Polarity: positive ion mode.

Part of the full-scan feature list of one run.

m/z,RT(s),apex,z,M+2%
429.325,765,1.2e2,-,-
174.968,765,8.1e0,-,-
101.067,766,2.1e1,-,-
137.975,766,1.9e1,-,-
430.328,767,3.3e1,-,-
433.235,767,1.2e1,-,-
223.993,767,3.5e1,-,-
145.005,767,9.1e0,-,-
110.521,767,8.1e0,-,-
139.992,768,8.9e1,-,-
115.967,768,4.6e1,-,-
144.979,768,1.7e1,-,-
108.964,768,1.3e1,-,-
102.036,768,5.5e0,-,-
385.303,768,7.2e1,-,-
306.911,768,5.1e0,-,-
245.902,769,1.4e1,-,-
571.460,769,4.1e0,-,-
473.345,769,7.6e1,-,-
407.337,769,4.3e1,-,-
101.515,769,7.8e0,-,-
110.953,769,6.1e0,-,-
455.220,770,1.7e1,-,-
147.959,770,8.1e0,-,-
139.994,770,9.7e1,-,-
184.992,770,6.8e1,-,-
124.960,770,1.5e1,-,-
512.406,771,2.2e1,-,-
658.491,771,6.1e0,-,-
110.020,771,4.3e1,-,-
100.016,772,2.0e1,-,-
113.516,772,7.1e0,-,-
385.294,772,9.0e1,-,-
140.993,772,3.7e1,-,-
813.485,772,2.9e1,-,-
380.346,772,8.1e0,-,-
575.427,772,8.1e0,-,-
100.962,773,9.1e0,-,-
223.996,773,5.1e1,-,-
112.517,773,3.4e1,-,-
101.505,774,7.1e0,-,-
113.015,775,3.0e1,-,-
130.976,775,2.0e1,-,-
114.079,775,1.1e1,-,-
110.519,775,6.8e0,-,-
158.965,775,4.8e1,-,-
112.522,775,3.3e1,-,-
223.990,776,4.5e1,-,-
195.997,776,2.3e1,-,-
101.015,776,9.5e0,-,-
184.985,777,5.2e1,-,-
531.422,777,5.0e1,-,-
108.963,777,1.3e1,-,-
124.967,778,1.0e1,-,-
108.018,778,5.1e0,-,-
154.973,779,4.5e1,-,-
128.952,780,2.7e1,-,-
101.002,780,1.1e1,-,-
102.024,780,1.0e1,-,-
429.325,781,5.6e1,-,-
138.979,781,2.5e1,-,-
140.958,781,2.3e1,-,-
383.265,781,9.1e0,-,-
549.422,781,4.0e1,-,-
532.406,781,2.8e1,-,-
815.492,781,8.4e0,-,-
141.966,782,7.6e1,-,-
510.331,782,1.9e1,-,-
424.363,782,1.9e1,-,-
149.993,782,1.4e1,-,-
127.970,782,5.1e0,-,-
340.365,782,3.5e1,-,-
614.531,782,1.6e1,-,-
144.971,782,9.6e0,-,-
115.968,783,4.3e1,-,-
117.964,783,2.0e1,-,-
927.445,783,1.3e1,-,-
364.306,783,1.0e1,-,-
158.965,783,4.2e1,-,-
113.968,783,4.1e1,-,-
550.399,783,2.1e1,-,-
595.292,783,1.1e1,-,-
140.953,784,2.2e1,-,-
100.014,784,1.7e1,-,-
139.991,785,1.0e2,-,-
531.408,785,9.4e1,-,-
812.475,785,5.7e1,-,-
465.221,785,3.8e1,-,-
145.964,785,2.7e1,-,-
108.021,785,1.2e1,-,-
895.514,785,8.0e1,-,-
896.533,785,5.1e1,-,-
341.274,785,4.9e1,-,-
890.569,785,3.9e1,-,-
167.004,785,5.3e0,-,-
658.523,786,1.2e1,-,-
167.990,786,1.0e1,-,-
100.955,786,6.1e0,-,-
570.458,786,2.0e1,-,-
153.955,787,9.6e0,-,-
